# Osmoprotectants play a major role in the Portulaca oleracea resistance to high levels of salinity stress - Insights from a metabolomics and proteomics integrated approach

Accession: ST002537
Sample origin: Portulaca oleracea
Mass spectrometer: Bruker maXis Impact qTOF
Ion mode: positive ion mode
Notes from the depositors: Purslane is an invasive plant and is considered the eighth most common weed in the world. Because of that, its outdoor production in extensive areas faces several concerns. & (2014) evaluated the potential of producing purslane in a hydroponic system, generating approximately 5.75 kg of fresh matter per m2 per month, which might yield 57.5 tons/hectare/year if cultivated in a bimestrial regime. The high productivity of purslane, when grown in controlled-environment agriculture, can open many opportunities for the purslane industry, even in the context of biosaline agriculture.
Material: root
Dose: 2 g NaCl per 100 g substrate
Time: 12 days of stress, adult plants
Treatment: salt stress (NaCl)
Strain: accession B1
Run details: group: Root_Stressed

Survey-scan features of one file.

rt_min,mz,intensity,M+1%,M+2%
11.74,509.849,7.2e2,-,-
11.75,1222.998,8.1e2,-,-
11.75,549.408,8.0e2,-,-
11.75,658.613,1.0e3,-,-
11.75,458.264,8.4e2,-,-
11.75,371.226,8.0e2,-,-
11.76,649.521,1.1e3,-,-
11.76,758.886,1.1e3,-,-
11.76,913.665,8.8e2,-,-
11.77,925.663,8.2e2,-,-
11.78,324.153,9.4e2,-,-
11.79,394.450,1.5e3,-,-
11.79,353.267,9.8e2,-,-
11.79,300.929,8.6e2,-,-
11.79,397.272,7.3e2,-,-
11.80,410.386,1.0e3,-,-
11.80,984.206,8.2e2,-,-
11.80,810.080,9.2e2,-,-
11.81,461.363,1.2e3,-,-
11.81,867.624,1.1e3,-,-
11.81,838.599,9.3e2,106,-
11.82,345.134,1.3e3,-,-
11.82,362.865,8.4e2,-,-
11.82,777.900,7.5e2,132,-
11.83,913.666,9.2e2,-,-
11.83,739.204,9.1e2,-,-
11.85,316.870,7.4e2,-,-
11.85,654.332,7.4e2,-,-
11.85,700.509,8.6e2,-,-
11.85,679.542,8.4e2,-,-
11.85,352.900,8.1e2,-,-
11.85,297.243,7.8e2,-,-
11.86,430.913,1.2e3,-,-
11.87,817.262,7.8e2,-,-
11.88,719.857,8.2e2,-,-
11.88,1071.275,8.0e2,-,-
11.89,896.642,8.0e2,-,-
11.90,468.390,7.4e2,-,-
11.90,781.059,9.6e2,-,-
11.91,378.901,9.9e2,-,-
